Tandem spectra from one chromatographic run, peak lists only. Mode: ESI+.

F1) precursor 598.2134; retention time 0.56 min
120.0800 71
121.0824 7
166.0863 100
167.0884 12
455.1196 5

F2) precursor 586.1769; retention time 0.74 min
136.0390 100
137.0415 10
152.0333 4
154.0497 83
155.0523 8

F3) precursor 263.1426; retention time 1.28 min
117.0333 5
135.0437 19
145.0282 15
163.0385 100
207.0651 94

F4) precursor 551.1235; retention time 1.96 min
135.0448 8
145.0278 4
163.0384 100
164.0395 10
195.0869 3
203.0247 3
213.0071 3
231.0168 4
249.0256 4
273.0275 6
341.0554 4
343.0347 3
369.0547 4
377.0839 3
411.0548 19
412.0639 4
429.0693 19
447.0817 5

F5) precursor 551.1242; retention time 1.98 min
135.0439 8
145.0280 4
163.0390 100
164.0427 11
195.0873 10
231.0153 4
249.0273 8
273.0304 11
365.0566 3
369.0502 3
377.0849 3
393.0550 6
405.0690 6
411.0608 13
429.0680 19
430.0709 7
447.0841 5

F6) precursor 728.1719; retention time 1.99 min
163.0387 42
164.0425 4
355.1032 9
377.0844 100
378.0878 15

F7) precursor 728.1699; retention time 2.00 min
163.0385 42
164.0419 5
355.1016 10
377.0847 100
378.0886 12

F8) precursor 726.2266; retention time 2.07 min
163.0386 98
164.0420 10
355.1027 22
356.1089 6
374.0753 8
377.0848 100
378.0846 4
411.0630 4
585.1163 5

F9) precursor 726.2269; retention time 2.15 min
163.0388 100
164.0427 10
355.1017 21
356.1039 4
359.0740 4
374.0791 6
377.0850 94
378.0843 4
411.0578 4
585.1110 4

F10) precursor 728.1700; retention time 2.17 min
163.0387 44
164.0432 5
355.1020 10
374.0763 4
377.0841 100
378.0880 14

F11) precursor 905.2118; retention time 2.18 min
163.0392 83
164.0426 11
374.0775 100
375.0814 10
377.0783 8
429.0744 5
551.1212 59
551.6269 28
552.1190 11
585.1140 21
747.1458 33
748.1573 17

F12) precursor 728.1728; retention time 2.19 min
163.0385 44
164.0415 6
355.1024 9
374.0779 3
377.0845 100
378.0892 11

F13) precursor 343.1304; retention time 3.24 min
86.0973 5
156.0757 5
213.0643 21
343.1295 100

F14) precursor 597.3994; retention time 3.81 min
171.1488 25
185.1664 6
187.1078 53
188.1103 6
199.1438 100
200.1461 9
253.1923 7
298.2128 73
299.2166 13
300.1915 5
383.3046 7
411.2959 13
412.2994 3

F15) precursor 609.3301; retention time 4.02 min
70.0662 6
72.0818 5
86.0965 11
120.0822 5
163.0398 11
199.1068 6
215.1375 4
217.1187 100
218.1196 10
219.1016 9
287.1515 8
316.1886 5
441.1725 5
451.7370 6
605.2719 32
606.2692 9
607.2784 8

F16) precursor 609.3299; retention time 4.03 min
72.0821 7
86.0973 8
163.0390 11
199.1082 6
217.1166 100
218.1208 13
219.1022 16
234.9886 6
605.2671 29
606.2809 8

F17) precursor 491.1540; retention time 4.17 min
135.0470 5
163.0388 45
164.0444 8
197.0431 3
329.1237 30
337.0903 7
359.0741 13
377.0771 6
445.1345 6
473.1377 5
491.1525 100

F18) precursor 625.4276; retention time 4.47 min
215.1393 3
477.9882 5
540.0070 12
558.0145 4
622.0285 100
623.0319 25

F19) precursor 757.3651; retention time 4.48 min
70.0654 10
183.1490 17
652.3004 9
657.3088 16
658.3098 9
678.8156 8
691.8223 18
692.8188 7
700.8253 34
701.3220 15
701.8244 14
708.8461 12
743.3694 33
743.8687 16
744.3752 17
748.3577 18
748.8652 7
757.3671 100

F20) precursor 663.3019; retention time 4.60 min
166.0886 21
204.0650 14
289.1543 8
307.1661 10
325.1169 40
327.1296 7
337.1160 32
339.1261 10
450.2026 8
466.2028 10
490.1944 20
491.2028 9
492.2218 7
522.2234 10
540.0124 7
622.0282 100
631.2731 32
632.2811 8

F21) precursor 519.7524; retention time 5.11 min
149.1292 11
219.0148 9
249.1855 9
261.0290 22
279.0372 76
335.0257 28
347.0662 12
425.0961 45
437.3466 25
455.3535 54
456.3526 10
481.0862 100
482.0914 24
498.2327 12
499.0994 9
507.2337 37
507.7339 14
508.2455 18

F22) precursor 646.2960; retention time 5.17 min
166.0861 37
204.0656 34
325.1181 48
327.1331 22
337.1187 100
338.1225 23
448.1875 28
449.1930 36
450.2022 53
460.1878 30
461.1927 24
490.1979 74
491.2033 70
492.2111 50
522.2231 27
523.2325 26
613.2675 80
614.2671 29

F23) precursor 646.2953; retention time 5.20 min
166.0850 46
325.1184 46
327.1351 18
337.1180 100
338.1216 23
432.1917 21
448.1880 25
449.1924 37
450.2023 55
460.1845 22
461.1947 18
462.2020 20
490.1993 73
491.2035 58
492.2094 43
522.2214 25
613.2677 65
614.2733 28

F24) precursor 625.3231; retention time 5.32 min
393.9711 3
477.9922 4
540.0070 14
558.0171 5
622.0291 100
623.0323 27

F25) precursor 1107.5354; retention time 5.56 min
423.3590 8
424.3476 7
507.1314 16
508.1266 5
1105.5264 13
1107.5394 100

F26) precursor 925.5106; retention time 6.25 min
127.0387 13
141.0182 17
145.0491 28
159.0284 6
163.0598 8
189.1637 5
201.1641 7
203.1785 7
205.1575 4
217.1944 7
365.3198 4
405.3524 21
406.3561 6
423.3629 100
424.3649 34
425.3716 6
567.4058 10
599.3936 8

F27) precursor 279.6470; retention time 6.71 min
86.0958 26
104.1080 21
112.9900 11
125.0003 67
131.0020 7
139.0275 12
146.9952 8
149.0103 7
154.9432 11
172.9543 11
180.9593 25
181.0257 15
184.0726 100
190.9608 12
198.9680 25
216.9786 27
240.0961 26
257.1062 11

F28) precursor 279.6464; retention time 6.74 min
86.0953 29
104.1091 25
112.9921 15
124.9978 46
131.0007 15
136.9319 22
147.0438 33
150.0361 10
154.9394 20
180.9553 31
181.0257 11
184.0711 100
185.0741 10
190.9633 22
198.9604 9
216.9775 39
240.0996 24
244.0996 10

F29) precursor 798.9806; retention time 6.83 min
86.0948 6
104.1076 100
146.9803 8
184.0721 19
483.2487 51
484.2519 16
502.2736 5
502.3271 13
509.7797 7
520.3254 7
539.3138 39
539.8078 12
540.3196 8
542.3217 62
543.3246 23
544.3224 7
619.4615 6
798.9764 17

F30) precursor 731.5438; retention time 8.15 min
374.2577 17
374.7588 8
377.2661 100
378.2697 23

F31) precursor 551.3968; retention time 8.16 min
123.1178 7
131.0019 10
149.0119 18
167.0230 12
197.1189 25
206.1245 37
243.1418 12
263.2380 13
319.1935 10
337.2045 72
337.2737 6
338.2093 16
339.2085 4
355.2115 5
374.2568 100
374.7602 62
375.2667 11
393.2321 11

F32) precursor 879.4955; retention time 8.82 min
188.0923 3
265.2586 3
283.0176 18
286.9900 89
287.9933 3
304.9997 10
573.4863 3
575.5029 37
576.5032 12
577.5204 44
578.5241 18
579.5328 3
599.5052 6
600.5059 4
603.5333 4
604.5380 3
796.5524 3
879.4968 100

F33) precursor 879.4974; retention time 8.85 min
188.0934 4
206.0998 3
283.0179 23
284.0323 3
286.9402 3
286.9911 69
287.9991 4
304.9991 9
313.2724 3
575.5031 30
576.5078 12
577.5187 42
578.5256 14
579.5054 3
599.5013 9
603.5367 7
797.5527 2
879.4978 100

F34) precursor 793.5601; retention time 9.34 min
86.0969 3
146.9818 10
184.0726 100
185.0789 5
475.1534 3
500.3089 3
502.3316 7
599.5065 6
601.5218 6
602.5182 3
621.4838 16
622.4865 5
745.4813 15
746.4781 4
778.5325 3
779.5356 3
782.5682 18
783.5756 7

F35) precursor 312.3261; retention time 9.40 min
88.0750 10
312.3266 100

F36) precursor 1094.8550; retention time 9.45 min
496.3583 100
497.3613 28
498.3605 10
1094.8539 41

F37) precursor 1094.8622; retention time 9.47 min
496.3594 100
497.3608 29
498.3607 7
1094.8551 44

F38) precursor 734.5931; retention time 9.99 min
164.0077 4
184.0730 8
236.1463 8
306.2845 5
456.3712 4
472.3639 14
473.3683 5
474.3832 4
496.3662 8
498.3806 21
499.3901 4
575.5015 3
576.5064 6
590.5286 8
591.5233 4
597.4888 9
732.5806 7
734.5912 100

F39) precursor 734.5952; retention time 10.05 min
164.0113 4
184.0706 9
236.1434 6
306.2768 7
472.3621 18
473.3716 5
474.3852 9
496.3672 6
498.3784 19
499.3835 8
500.3978 4
549.4855 5
590.5266 28
591.5073 6
597.4846 6
599.5034 5
732.5775 7
734.5917 100

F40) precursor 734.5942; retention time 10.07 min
164.0064 4
184.0734 5
236.1523 6
472.3617 13
473.3679 4
474.3749 7
496.3668 13
498.3753 15
499.3886 8
576.5063 4
589.5118 3
590.5183 26
591.5217 6
597.4852 14
598.4855 4
599.4959 4
732.5457 4
734.5924 100

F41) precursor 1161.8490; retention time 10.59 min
146.9812 9
184.0729 100
185.0765 9
597.4892 11
721.4756 15
722.4828 6
747.4922 5
758.5754 37
759.5752 14
760.5828 5
780.5501 61
781.5551 27
782.5629 9
784.5847 17
785.5815 7
806.5648 24
807.5721 11
808.5865 4

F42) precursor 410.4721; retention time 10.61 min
125.0001 9
154.9999 4
163.0123 9
174.9919 6
183.0318 4
184.0730 11
225.0412 6
410.4731 100

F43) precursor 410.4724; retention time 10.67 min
124.9997 7
163.0204 5
184.0761 7
189.0082 5
191.0009 4
410.4721 100

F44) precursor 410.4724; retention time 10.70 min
124.9993 5
163.0145 7
184.0753 8
410.4729 100

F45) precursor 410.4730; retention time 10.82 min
157.0142 6
163.0119 8
171.0066 5
184.0699 8
189.0045 6
410.4727 100

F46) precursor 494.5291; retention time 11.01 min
242.2494 6
256.2647 5
270.2767 3
336.8034 2
408.7971 2
444.8067 2
494.5309 100

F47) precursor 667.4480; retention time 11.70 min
666.7684 58
667.1068 65
667.4500 100
667.7885 89

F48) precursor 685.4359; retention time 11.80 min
497.2679 1
685.4366 100

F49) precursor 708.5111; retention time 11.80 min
439.2031 9
440.2061 5
495.2673 47
496.2733 14
497.2819 4
551.2581 4
551.3297 67
552.3341 31
553.3288 4
607.2987 4
607.3925 100
608.3950 44
609.4005 9
663.3671 3
663.4552 72
664.4568 45
665.4650 12
706.1479 3

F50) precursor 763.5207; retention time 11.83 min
101.0709 100
120.9657 4
164.0084 14
184.0737 15
185.0755 5
441.2423 3
603.5336 9
625.5165 10
723.4923 6
763.5123 6

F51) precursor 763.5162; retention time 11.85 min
101.0713 100
120.9647 12
164.0082 32
167.9796 8
184.0735 49
185.0745 11
195.0023 4
441.2372 7
457.2345 4
459.2463 4
603.5361 16
604.5356 10
625.5144 20
626.5060 5
719.4783 4
723.4965 8
760.5024 5
760.5767 5

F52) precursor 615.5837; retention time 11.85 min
615.5793 100

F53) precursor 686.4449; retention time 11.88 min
667.1057 7
671.1144 7
684.4440 6
686.4481 100

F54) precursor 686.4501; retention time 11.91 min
670.7786 4
671.1122 7
683.4312 6
686.4489 100

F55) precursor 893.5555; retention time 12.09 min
539.2410 100
540.2453 45
541.2422 7
583.2322 4
614.2471 5
615.2579 37
616.2595 13
617.2591 3
893.5538 49

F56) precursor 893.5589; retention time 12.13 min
539.2411 100
540.2437 31
541.2515 5
583.2272 5
615.2575 27
616.2606 10
893.5552 39

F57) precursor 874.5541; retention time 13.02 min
146.9828 30
164.9931 4
601.5142 6
602.5238 5
623.5040 28
624.5121 11
747.4957 39
748.4995 12
749.5052 6
804.5739 4
806.4608 7
806.5660 100
807.5668 50
808.5705 13

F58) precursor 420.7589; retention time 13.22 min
86.0978 45
124.9987 57
130.9997 23
157.0140 20
163.0144 98
169.0151 18
174.9889 32
181.0271 29
184.0729 100
185.0101 20
189.0060 47
199.0009 18
203.0186 26
333.1548 18
334.1709 43
335.1677 64
351.1649 17
352.1785 20

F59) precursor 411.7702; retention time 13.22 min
86.0975 5
124.9957 9
163.0154 16
181.0254 5
184.0712 9
198.9652 5
216.9808 5
319.1935 18
321.2105 6
322.2101 4
337.2046 100
338.2095 17
339.2203 51
340.2215 9
355.2161 13
356.2211 4
357.2306 23
358.2301 4

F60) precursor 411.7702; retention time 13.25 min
86.0973 10
124.9998 17
163.0141 19
180.9581 5
181.0265 4
184.0733 12
198.9705 7
216.9779 4
319.1948 25
321.2110 13
337.2035 100
338.2059 26
339.2204 63
340.2229 12
341.2293 4
355.2155 14
357.2285 27
358.2361 9

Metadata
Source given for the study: food metagenome
Acquired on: maXis
Extract: ethanol-water
Material: food
Method: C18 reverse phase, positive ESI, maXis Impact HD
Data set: GFOP - Food - Plate1-26;28
Repository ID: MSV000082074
